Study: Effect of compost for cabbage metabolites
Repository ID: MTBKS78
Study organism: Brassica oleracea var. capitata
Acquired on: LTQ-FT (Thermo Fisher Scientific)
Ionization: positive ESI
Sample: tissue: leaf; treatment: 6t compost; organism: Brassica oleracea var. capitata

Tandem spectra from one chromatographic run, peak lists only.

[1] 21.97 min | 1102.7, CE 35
339.1, 10 / 357.3, 4 / 485.3, 24 / 486.3, 25 / 487.4, 6 / 514.3, 5 / 598.1, 4 / 607.2, 7 / 608.3, 9 / 647.2, 31 / 648.4, 29 / 665.3, 100 / 666.3, 100 / 745.3, 4 / 746.3, 5 / 874.3, 5 / 891.5, 5 / 892.4, 14 / 893.4, 7 / 971.4, 10 / 989.6, 8 / 1043.6, 11 / 1044.5, 30 / 1074.8, 7 / 1083.7, 16 / 1084.7, 44

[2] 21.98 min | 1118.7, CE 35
476.0, 27 / 542.3, 57 / 810.9, 27 / 913.8, 38 / 926.1, 35 / 956.2, 39 / 1060.9, 25 / 1077.5, 24 / 1081.9, 55 / 1100.4, 100

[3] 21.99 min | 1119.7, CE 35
507.4, 14 / 649.7, 27 / 657.4, 6 / 831.1, 100 / 990.7, 30 / 1035.2, 25 / 1055.3, 21 / 1058.8, 58 / 1075.9, 20 / 1087.8, 18 / 1091.5, 12 / 1100.1, 91 / 1100.9, 80

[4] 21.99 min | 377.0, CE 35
307.9, 31 / 309.0, 100

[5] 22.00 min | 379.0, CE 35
310.0, 29 / 311.0, 100

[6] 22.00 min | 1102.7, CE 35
339.1, 10 / 391.2, 4 / 485.3, 18 / 486.3, 28 / 487.3, 6 / 504.6, 4 / 505.3, 5 / 537.3, 4 / 598.6, 4 / 607.4, 11 / 608.4, 9 / 647.3, 27 / 648.4, 34 / 665.2, 88 / 666.4, 100 / 746.3, 7 / 835.3, 5 / 892.4, 11 / 893.4, 8 / 971.5, 14 / 989.6, 5 / 1043.6, 4 / 1044.4, 28 / 1074.6, 5 / 1083.9, 10 / 1084.7, 51

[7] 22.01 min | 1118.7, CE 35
472.5, 100 / 486.1, 52 / 570.2, 21 / 649.1, 21 / 1008.5, 17 / 1012.6, 27

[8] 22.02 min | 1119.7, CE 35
502.8, 30 / 564.1, 28 / 681.5, 23 / 810.5, 36 / 828.2, 18 / 936.3, 62 / 962.8, 57 / 1037.5, 23 / 1065.5, 37 / 1075.7, 100

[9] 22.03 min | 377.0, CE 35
308.0, 39 / 309.0, 100

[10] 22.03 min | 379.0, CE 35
309.9, 31 / 310.9, 100

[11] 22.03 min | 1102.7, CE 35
339.2, 6 / 485.3, 18 / 486.2, 18 / 487.3, 7 / 504.2, 8 / 607.2, 8 / 608.4, 7 / 647.3, 23 / 648.3, 24 / 665.3, 100 / 666.3, 61 / 834.3, 5 / 891.4, 5 / 892.4, 11 / 893.3, 5 / 970.6, 5 / 971.4, 5 / 989.4, 5 / 1043.4, 7 / 1044.5, 20 / 1074.2, 6 / 1083.7, 16 / 1084.6, 37

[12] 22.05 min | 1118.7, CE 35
406.1, 21 / 618.8, 11 / 696.1, 6 / 986.4, 45 / 1007.4, 100 / 1030.2, 35 / 1072.0, 26 / 1082.2, 16

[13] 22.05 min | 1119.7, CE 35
789.8, 83 / 802.7, 100 / 859.2, 10 / 962.7, 15 / 1018.2, 56 / 1044.5, 26 / 1076.5, 11 / 1101.5, 41

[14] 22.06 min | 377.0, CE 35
308.0, 31 / 309.0, 100

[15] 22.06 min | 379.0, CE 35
310.0, 33 / 311.0, 100

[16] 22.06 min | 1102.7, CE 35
339.1, 8 / 391.2, 4 / 485.3, 16 / 486.3, 22 / 487.3, 4 / 504.3, 4 / 514.4, 5 / 607.3, 11 / 608.2, 7 / 647.3, 32 / 648.4, 33 / 665.3, 93 / 666.3, 100 / 746.3, 6 / 891.6, 8 / 892.5, 11 / 893.4, 10 / 971.5, 5 / 989.5, 4 / 1043.7, 17 / 1044.5, 23 / 1083.6, 11 / 1084.6, 52

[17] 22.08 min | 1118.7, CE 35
442.5, 40 / 625.5, 63 / 956.7, 100 / 1000.8, 97 / 1100.7, 51

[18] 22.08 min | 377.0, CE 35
308.0, 30 / 309.1, 100

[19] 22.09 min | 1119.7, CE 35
599.4, 10 / 691.4, 38 / 696.5, 67 / 721.8, 33 / 778.1, 45 / 857.5, 44 / 921.4, 18 / 939.0, 24 / 1077.1, 100 / 1089.6, 15 / 1090.5, 86 / 1091.9, 57

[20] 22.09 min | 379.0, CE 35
310.1, 38 / 311.0, 100

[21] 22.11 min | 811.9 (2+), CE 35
666.5, 16 / 680.2, 45 / 681.0, 24 / 722.8, 10 / 723.5, 6 / 728.1, 8 / 736.8, 100 / 737.5, 53 / 788.5, 24 / 793.7, 11 / 794.4, 5 / 802.6, 5 / 1066.5, 7 / 1164.6, 9 / 1165.6, 16 / 1166.6, 9 / 1222.6, 7

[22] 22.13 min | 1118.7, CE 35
608.7, 51 / 644.2, 66 / 995.9, 100 / 1100.0, 67

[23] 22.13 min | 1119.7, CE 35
469.0, 52 / 502.7, 29 / 777.2, 48 / 855.6, 78 / 899.9, 86 / 911.8, 36 / 934.3, 51 / 976.3, 53 / 1053.4, 74 / 1055.7, 100 / 1076.0, 79 / 1101.1, 36

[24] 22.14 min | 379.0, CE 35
310.0, 33 / 311.0, 100

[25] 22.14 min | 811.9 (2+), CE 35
666.3, 12 / 667.0, 4 / 680.2, 48 / 681.1, 21 / 723.1, 14 / 728.1, 6 / 736.8, 100 / 737.6, 36 / 788.3, 14 / 789.1, 11 / 794.0, 9 / 802.2, 8 / 1066.6, 9 / 1164.6, 9 / 1165.6, 17 / 1166.6, 8 / 1222.6, 7

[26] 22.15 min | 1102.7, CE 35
339.2, 6 / 372.3, 5 / 485.2, 25 / 486.2, 16 / 504.2, 5 / 607.3, 9 / 608.3, 7 / 632.3, 5 / 647.3, 32 / 648.4, 19 / 665.2, 100 / 666.4, 68 / 745.2, 4 / 746.3, 5 / 891.3, 7 / 892.3, 10 / 893.4, 4 / 971.5, 5 / 989.5, 5 / 1043.4, 11 / 1044.4, 15 / 1074.4, 7 / 1083.6, 21 / 1084.6, 38

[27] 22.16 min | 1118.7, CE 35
529.5, 53 / 884.3, 34 / 1007.7, 14 / 1053.1, 29 / 1054.4, 44 / 1069.3, 100

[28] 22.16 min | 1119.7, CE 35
648.6, 43 / 920.9, 39 / 941.3, 13 / 957.4, 12 / 1041.3, 100 / 1075.8, 16 / 1101.3, 9

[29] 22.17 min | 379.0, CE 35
310.0, 33 / 311.0, 100

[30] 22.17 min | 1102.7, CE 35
339.1, 6 / 485.3, 27 / 486.2, 15 / 598.4, 4 / 607.2, 10 / 608.3, 5 / 647.2, 35 / 648.3, 19 / 665.3, 100 / 666.3, 57 / 833.8, 4 / 891.6, 11 / 892.4, 10 / 893.4, 7 / 970.3, 5 / 989.4, 4 / 1043.4, 12 / 1044.5, 16 / 1074.5, 6 / 1083.6, 22 / 1084.6, 38
